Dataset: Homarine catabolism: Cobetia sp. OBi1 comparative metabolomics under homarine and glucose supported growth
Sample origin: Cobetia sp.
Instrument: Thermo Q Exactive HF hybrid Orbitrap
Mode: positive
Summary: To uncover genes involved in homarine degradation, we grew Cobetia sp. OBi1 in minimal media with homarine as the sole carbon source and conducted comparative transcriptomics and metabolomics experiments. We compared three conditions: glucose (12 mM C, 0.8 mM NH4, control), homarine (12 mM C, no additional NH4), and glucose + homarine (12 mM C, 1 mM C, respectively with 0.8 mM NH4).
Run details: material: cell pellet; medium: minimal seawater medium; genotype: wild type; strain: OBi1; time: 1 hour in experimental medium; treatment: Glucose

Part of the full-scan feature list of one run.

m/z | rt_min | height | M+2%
143.078 | 5.66 | 5.2e5 | -
140.068 | 5.66 | 3.8e5 | -
60.064 | 5.76 | 1.3e5 | -
64.016 | 5.77 | 1.9e5 | -
75.100 | 5.90 | 1.4e5 | -
112.062 | 5.90 | 1.1e5 | -
96.081 | 5.91 | 2.5e5 | -
161.092 | 6.04 | 3.1e5 | -
137.046 | 6.42 | 1.2e6 | -
182.104 | 6.42 | 1.3e5 | -
118.123 | 6.44 | 1.7e5 | -
148.097 | 6.53 | 4.8e5 | -
112.051 | 6.73 | 2.9e6 | -
228.098 | 6.73 | 4.5e5 | -
455.188 | 6.73 | 1.7e5 | 5
177.069 | 6.75 | 1.7e5 | -
153.077 | 6.92 | 1.1e6 | -
344.139 | 6.94 | 1.5e5 | -
150.058 | 6.95 | 1.0e6 | -
136.051 | 6.97 | 2.5e5 | -
133.032 | 6.97 | 2.3e5 | -
118.052 | 6.99 | 1.3e5 | -
153.077 | 7.04 | 1.2e6 | 5
132.102 | 7.04 | 1.1e6 | -
117.049 | 7.05 | 8.1e6 | 2
233.089 | 7.05 | 5.4e5 | 4
116.052 | 7.05 | 1.9e5 | -
139.030 | 7.05 | 1.8e5 | -
228.092 | 7.09 | 1.1e5 | -
86.097 | 7.10 | 3.1e5 | -
133.099 | 7.15 | 6.0e5 | -
87.094 | 7.15 | 2.0e5 | -
259.104 | 7.20 | 3.0e5 | -
85.077 | 7.22 | 3.5e5 | -
234.077 | 7.22 | 2.5e5 | -
113.071 | 7.22 | 1.6e5 | -
103.087 | 7.22 | 1.6e5 | -
62.061 | 7.29 | 4.8e5 | -
64.016 | 7.29 | 2.6e5 | -
105.043 | 7.31 | 1.2e5 | -
181.011 | 7.33 | 5.6e7 | -
180.008 | 7.33 | 9.6e5 | -
119.991 | 7.33 | 1.6e5 | -
258.181 | 7.34 | 4.3e5 | -
115.948 | 7.34 | 1.4e5 | -
190.107 | 7.36 | 2.7e5 | -
100.937 | 7.37 | 9.0e4 | -
60.064 | 7.40 | 1.9e5 | -
205.097 | 7.45 | 2.7e5 | -
182.153 | 7.45 | 2.5e5 | -
130.159 | 7.45 | 2.4e5 | -
126.104 | 7.45 | 1.7e5 | -
124.100 | 7.47 | 3.9e7 | -
123.097 | 7.47 | 9.6e5 | -
123.103 | 7.47 | 3.2e5 | -
188.071 | 7.47 | 2.2e5 | -
152.057 | 7.61 | 6.9e5 | -
268.104 | 7.66 | 2.7e5 | -
314.146 | 7.71 | 9.8e4 | -
137.046 | 7.73 | 1.4e6 | -
269.088 | 7.73 | 4.1e5 | -
139.143 | 7.73 | 2.4e5 | -
291.070 | 7.73 | 9.7e4 | -
112.062 | 7.87 | 9.1e4 | -
159.076 | 8.09 | 1.4e6 | 1
141.066 | 8.09 | 1.0e6 | -
127.073 | 8.09 | 1.1e5 | -
182.165 | 8.09 | 9.1e4 | -
123.055 | 8.09 | 9.1e4 | -
111.056 | 8.11 | 2.5e5 | -
104.071 | 8.22 | 1.7e6 | -
113.048 | 8.22 | 1.0e5 | -
112.051 | 8.24 | 1.1e7 | -
244.093 | 8.24 | 6.4e6 | 1
487.178 | 8.24 | 1.9e6 | 4
157.097 | 8.24 | 1.3e6 | -
171.113 | 8.24 | 8.6e5 | -
266.075 | 8.24 | 5.8e5 | 1
95.024 | 8.24 | 9.3e4 | -
113.071 | 8.25 | 1.5e5 | -
204.087 | 8.25 | 1.1e5 | -
118.086 | 8.34 | 7.2e6 | -
72.081 | 8.34 | 1.2e6 | -
398.140 | 8.35 | 3.4e5 | -
367.094 | 8.40 | 3.1e5 | -
126.137 | 8.42 | 6.2e5 | -
127.073 | 8.42 | 1.2e5 | -
61.040 | 8.42 | 9.4e4 | -
122.081 | 8.43 | 1.3e6 | -
177.036 | 8.43 | 4.8e5 | -
157.042 | 8.43 | 3.3e5 | -
80.132 | 8.43 | 1.5e5 | -
155.054 | 8.45 | 1.1e7 | -
152.057 | 8.45 | 2.6e6 | 8
200.112 | 8.45 | 3.6e5 | -
174.039 | 8.45 | 1.2e5 | -
156.038 | 8.45 | 1.2e5 | -
156.051 | 8.45 | 1.1e5 | -
138.028 | 8.45 | 9.8e4 | -
166.072 | 8.58 | 1.4e6 | -
